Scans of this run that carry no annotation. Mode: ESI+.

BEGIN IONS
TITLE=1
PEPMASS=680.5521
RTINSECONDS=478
231.149 6
350.267 37
350.768 16
351.270 4
353.275 100
354.278 15
387.251 2
END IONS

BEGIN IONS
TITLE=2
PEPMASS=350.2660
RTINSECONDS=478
71.089 4
81.074 7
85.104 5
95.087 6
112.032 22
131.004 16
149.015 41
167.026 22
223.054 24
231.148 7
239.243 5
295.200 12
313.211 44
313.283 8
314.216 4
331.223 100
332.226 15
335.216 4
END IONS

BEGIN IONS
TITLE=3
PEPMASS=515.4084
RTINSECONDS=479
112.030 25
121.036 10
131.004 11
149.015 19
167.027 13
223.054 35
231.148 68
240.153 14
313.212 21
313.280 12
331.222 56
332.225 9
350.266 100
350.768 47
351.271 9
387.251 36
388.255 8
405.261 16
END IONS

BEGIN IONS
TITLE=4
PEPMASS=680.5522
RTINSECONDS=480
231.149 7
337.112 5
350.267 37
350.768 15
351.271 4
353.275 100
354.278 14
365.145 10
387.250 2
END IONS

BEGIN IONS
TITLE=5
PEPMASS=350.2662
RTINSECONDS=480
93.024 8
95.089 7
99.024 7
112.031 22
121.036 8
131.003 22
149.016 49
167.027 26
223.054 25
224.057 5
231.148 15
295.200 15
313.212 38
314.214 7
331.223 100
332.227 26
END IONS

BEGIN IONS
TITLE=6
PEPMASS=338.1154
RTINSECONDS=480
69.072 9
79.056 9
81.074 15
83.087 20
95.086 9
97.104 13
107.089 15
109.104 16
121.104 14
135.121 25
331.221 10
338.116 100
END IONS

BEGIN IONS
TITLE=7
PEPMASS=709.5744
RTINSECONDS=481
231.149 7
244.157 6
339.232 2
350.267 6
353.275 100
354.278 23
355.192 7
355.278 3
355.698 4
363.276 21
363.774 10
364.280 4
365.144 13
366.145 4
376.282 10
376.785 4
379.291 77
380.293 21
END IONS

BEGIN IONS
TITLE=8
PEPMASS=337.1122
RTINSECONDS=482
67.056 4
69.073 3
79.059 3
81.073 8
83.087 4
93.073 9
95.089 10
97.104 5
107.088 5
109.102 9
121.103 6
135.120 7
149.136 9
153.130 3
265.266 3
331.221 6
335.190 5
337.112 100
END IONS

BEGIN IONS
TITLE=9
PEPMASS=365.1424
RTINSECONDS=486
131.004 6
243.107 7
309.282 5
319.198 8
337.210 50
338.216 8
339.229 10
355.225 5
365.143 100
END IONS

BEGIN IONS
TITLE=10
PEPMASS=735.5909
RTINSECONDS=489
244.155 3
376.283 17
376.785 8
377.285 3
379.290 100
380.294 23
381.296 3
END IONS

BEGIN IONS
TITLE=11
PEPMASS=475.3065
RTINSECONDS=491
147.122 3
251.053 84
252.056 11
307.068 3
307.117 100
308.121 19
363.178 79
364.182 26
365.186 3
419.245 8
420.259 3
472.353 3
END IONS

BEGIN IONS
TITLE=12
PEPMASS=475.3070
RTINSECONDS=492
149.061 4
251.051 77
252.056 21
307.059 4
307.115 100
308.119 14
309.121 5
363.179 82
364.184 19
365.182 5
419.246 9
420.250 5
472.349 5
END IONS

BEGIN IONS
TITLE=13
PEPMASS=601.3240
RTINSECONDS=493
177.033 3
179.071 15
259.040 15
260.042 2
309.287 2
315.103 37
316.107 6
443.190 3
471.184 9
472.188 2
499.253 13
500.257 3
501.267 4
527.248 16
528.252 4
545.262 16
546.261 4
601.323 100
END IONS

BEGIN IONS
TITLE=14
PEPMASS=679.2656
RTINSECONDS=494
337.111 50
338.112 11
365.143 100
366.145 27
367.150 2
END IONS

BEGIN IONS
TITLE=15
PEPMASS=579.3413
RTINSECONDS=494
152.999 9
162.982 10
180.993 51
199.003 9
216.993 7
219.009 8
235.005 36
237.057 9
244.988 22
263.001 100
264.002 11
275.073 4
281.011 5
293.119 4
319.065 12
375.127 5
393.139 6
449.203 8
END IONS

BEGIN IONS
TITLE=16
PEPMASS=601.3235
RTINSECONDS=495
177.032 5
179.072 15
259.039 17
315.103 44
316.107 5
427.196 2
443.189 4
445.203 2
471.186 11
472.187 2
499.254 12
500.258 3
501.268 5
527.249 16
528.252 5
545.260 15
546.264 5
601.324 100
END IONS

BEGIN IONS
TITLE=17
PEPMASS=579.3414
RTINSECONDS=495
152.998 5
162.983 6
180.993 42
191.015 4
199.004 9
216.995 7
219.011 7
235.005 32
237.057 9
244.991 16
263.001 100
264.004 7
293.119 4
309.286 5
319.065 16
375.126 6
393.138 6
449.205 7
END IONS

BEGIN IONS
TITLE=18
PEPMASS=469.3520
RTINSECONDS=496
130.068 7
132.086 5
144.083 6
146.064 29
159.095 42
160.101 7
187.095 5
188.075 100
189.077 13
205.102 17
365.207 5
365.244 5
467.269 17
END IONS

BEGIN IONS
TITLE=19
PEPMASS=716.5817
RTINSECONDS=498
184.078 59
252.275 19
253.273 5
264.274 100
265.279 10
266.285 5
282.284 19
283.288 7
337.111 18
368.297 5
506.505 11
518.505 28
519.508 14
520.523 7
536.515 24
537.516 9
698.576 8
699.582 5
END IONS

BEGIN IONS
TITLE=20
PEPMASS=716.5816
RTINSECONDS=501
184.078 44
252.275 13
253.277 4
264.275 100
265.277 15
282.286 16
283.269 16
284.268 5
337.112 7
401.257 4
506.500 14
507.508 4
518.504 26
519.500 8
520.513 6
536.513 18
537.513 7
698.568 7
END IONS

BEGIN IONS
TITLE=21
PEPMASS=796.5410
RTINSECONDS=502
184.076 18
247.248 4
252.273 18
253.279 4
264.275 100
265.279 26
272.266 5
282.287 10
506.505 11
507.510 5
518.503 45
519.509 17
520.513 8
536.515 29
537.520 11
538.521 3
698.570 25
699.567 10
END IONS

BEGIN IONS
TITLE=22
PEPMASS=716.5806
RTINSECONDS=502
184.077 59
252.274 16
253.279 6
264.273 100
265.276 14
266.284 5
272.265 4
282.285 20
337.109 8
365.142 5
506.501 8
518.503 27
519.502 11
520.518 7
536.513 19
537.515 6
698.563 8
699.580 5
END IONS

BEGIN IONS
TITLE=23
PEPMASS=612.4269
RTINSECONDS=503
117.094 5
264.276 3
283.269 10
337.108 5
447.300 4
505.340 3
561.277 3
609.353 7
612.427 100
END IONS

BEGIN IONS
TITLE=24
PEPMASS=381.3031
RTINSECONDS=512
131.001 21
143.002 14
157.016 17
169.018 12
171.034 10
174.992 26
176.988 17
184.992 10
185.015 15
187.008 13
189.007 39
191.006 18
199.003 13
199.031 11
203.024 23
205.022 13
338.351 11
381.304 100
END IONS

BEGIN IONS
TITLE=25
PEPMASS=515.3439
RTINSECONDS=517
138.060 3
313.278 5
512.374 9
515.341 100
END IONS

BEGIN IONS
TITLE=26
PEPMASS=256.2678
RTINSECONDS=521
69.075 5
70.067 11
83.089 12
84.084 17
238.256 20
256.267 100
END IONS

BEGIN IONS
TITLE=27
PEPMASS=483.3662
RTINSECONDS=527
130.067 3
132.082 12
159.094 64
160.079 35
161.080 5
170.061 6
187.095 3
202.090 100
203.092 12
219.115 9
423.346 3
481.351 3
END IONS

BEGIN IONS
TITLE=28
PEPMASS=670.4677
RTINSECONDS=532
99.084 2
233.175 2
262.256 4
280.269 2
283.266 2
298.279 3
389.255 2
407.207 3
442.403 2
447.303 3
505.347 2
563.380 3
564.392 2
631.180 2
650.621 3
651.615 3
668.629 2
670.468 100
END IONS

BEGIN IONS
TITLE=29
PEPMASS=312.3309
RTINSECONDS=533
88.077 16
105.036 25
121.103 2
149.062 44
150.067 2
310.318 4
312.331 100
END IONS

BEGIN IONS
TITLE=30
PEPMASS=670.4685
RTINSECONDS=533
117.093 3
262.258 2
263.242 4
280.265 6
298.280 5
311.306 2
337.115 2
389.255 3
407.207 4
447.302 2
505.344 2
563.386 3
631.175 2
632.600 3
650.618 6
651.631 4
667.461 3
670.467 100
END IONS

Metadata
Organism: Homo sapiens
MS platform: maXis
Preparation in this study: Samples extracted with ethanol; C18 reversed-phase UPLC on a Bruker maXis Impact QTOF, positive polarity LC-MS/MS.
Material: feces
Method: C18 RP-UPLC maXis Impact positive mode
Clinical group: healthy late preterm infant
MassIVE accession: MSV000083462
